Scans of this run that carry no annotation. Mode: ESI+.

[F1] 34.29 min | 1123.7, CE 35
TOP at m/z 1065.6	1066.6.
MID at m/z 1105.7	1067.7	1106.7	994.6	1107.7.
LOW at m/z 1037.6	995.7.

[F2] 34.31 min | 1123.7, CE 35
TOP at m/z 1065.6	1066.6.
MID at m/z 1105.6	1067.6	1106.7	994.6	1107.7	995.6.
LOW at m/z 1037.7	1095.5	1096.6.

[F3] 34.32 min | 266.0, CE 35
TOP at m/z 249.0.

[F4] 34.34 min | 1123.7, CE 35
TOP at m/z 1065.6	1066.6.
HIGH at m/z 1105.7.
MID at m/z 1067.7	1106.7	994.6	1107.6.
LOW at m/z 1037.6	995.6.

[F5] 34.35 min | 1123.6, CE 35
TOP at m/z 1065.7.
HIGH at m/z 1066.6.
MID at m/z 1105.7	1067.7	1106.7	994.6.
LOW at m/z 1107.7	1095.6	995.6	1037.6	863.5.

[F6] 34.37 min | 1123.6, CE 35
TOP at m/z 1065.6.
HIGH at m/z 1066.6.
MID at m/z 1105.6	1067.6	1106.6	994.6	995.6.
LOW at m/z 1095.5	1107.7	1037.6.

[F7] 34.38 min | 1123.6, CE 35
TOP at m/z 1065.6	1066.6.
HIGH at m/z 1105.6.
MID at m/z 1067.7	1106.6	994.6	1107.7.
LOW at m/z 995.6	1095.6	1096.7.

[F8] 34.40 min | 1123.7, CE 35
TOP at m/z 1065.7	1066.6.
MID at m/z 1105.7	1067.6	1106.7	994.6	995.6.
LOW at m/z 1107.7	1095.7	1037.7.

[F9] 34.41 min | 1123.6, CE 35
TOP at m/z 1065.6	1066.6.
MID at m/z 1105.6	1067.7	1106.7	994.5.
LOW at m/z 1095.5	1107.7	995.7	1038.6	1037.6.

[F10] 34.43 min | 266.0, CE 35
TOP at m/z 249.1.

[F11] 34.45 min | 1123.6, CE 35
TOP at m/z 1065.6	1066.7.
MID at m/z 1105.7	1067.7	1106.6	994.6	995.6.
LOW at m/z 1107.7	1037.7.

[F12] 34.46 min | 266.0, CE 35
TOP at m/z 249.1.

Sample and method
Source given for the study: Lotus japonicus
Mass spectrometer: LTQ-FT (Thermo Fisher Scientific)
Run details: ecotype: B-129; organism: Lotus japonicus; tissue: leaf
Data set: Metabolic profiling of flavonoids in Lotus japonicus
Accession: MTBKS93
